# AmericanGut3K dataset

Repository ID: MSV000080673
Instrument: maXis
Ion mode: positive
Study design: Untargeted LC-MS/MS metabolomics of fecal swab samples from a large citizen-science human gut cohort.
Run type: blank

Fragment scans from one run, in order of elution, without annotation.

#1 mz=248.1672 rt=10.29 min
M/Z,INTENSITY
80.9504,72
124.0867,999
125.0879,61
148.0861,92
165.1150,182
189.1127,73
248.1633,43

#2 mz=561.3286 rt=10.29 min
M/Z,INTENSITY
243.2912,144
282.2745,131
310.3106,137
437.2013,122
437.7494,101
491.1613,128
494.9136,107
543.3950,168
557.4187,107
557.4559,150
559.3816,856
559.5182,984
559.5804,189
561.3300,999

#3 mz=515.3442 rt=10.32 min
M/Z,INTENSITY
80.9468,603
90.9685,603
93.0735,603
111.1439,565
133.0840,716
149.0653,546
406.1499,716
433.3301,603
474.9809,622
511.2332,565
512.3731,829
512.5106,999
513.3381,678
513.3948,678

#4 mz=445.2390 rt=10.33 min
M/Z,INTENSITY
80.9499,92
82.9436,51
90.9778,82
98.9868,60
107.9750,50
157.1960,68
199.0729,51
216.9262,55
243.0233,56
244.9472,72
307.1552,48
399.2531,251
443.3315,279
445.2388,999

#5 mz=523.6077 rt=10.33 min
M/Z,INTENSITY
89.0601,999
90.9771,817
124.0837,708
148.9382,527
189.0169,636
222.9829,563
226.9481,563
252.8759,527
327.1918,545
329.0310,527
389.0396,581
393.1937,545
479.3065,581
520.3194,563

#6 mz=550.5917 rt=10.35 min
M/Z,INTENSITY
83.0880,616
89.0620,783
146.0603,633
285.0141,550
299.3451,766
311.0992,600
349.1525,566
371.1047,616
380.9052,583
479.2454,533
506.8906,550
524.9126,533
548.3779,999
548.6038,666

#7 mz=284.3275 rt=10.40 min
M/Z,INTENSITY
80.9477,999
90.9742,300
158.9644,687
171.0893,400
172.9991,275
189.1391,437
203.0854,275
216.9172,487
217.0496,387
217.0775,312
242.2805,412
267.1749,250

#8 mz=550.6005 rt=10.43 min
M/Z,INTENSITY
87.0455,865
117.0960,494
158.9705,371
161.1369,319
184.8794,350
211.2475,319
288.1921,556
295.2667,340
298.3127,515
298.3488,999
439.2545,330
491.0544,371
548.4742,350
548.6132,381

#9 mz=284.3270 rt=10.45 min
M/Z,INTENSITY
80.9485,999
90.9777,380
119.0633,257
148.9746,409
153.1263,209
216.9209,371
236.1230,181
240.2635,428
242.2868,200
243.2875,200
268.0813,200
268.2697,400

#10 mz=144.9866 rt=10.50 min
M/Z,INTENSITY
121.9654,999
131.9610,524
144.9828,224
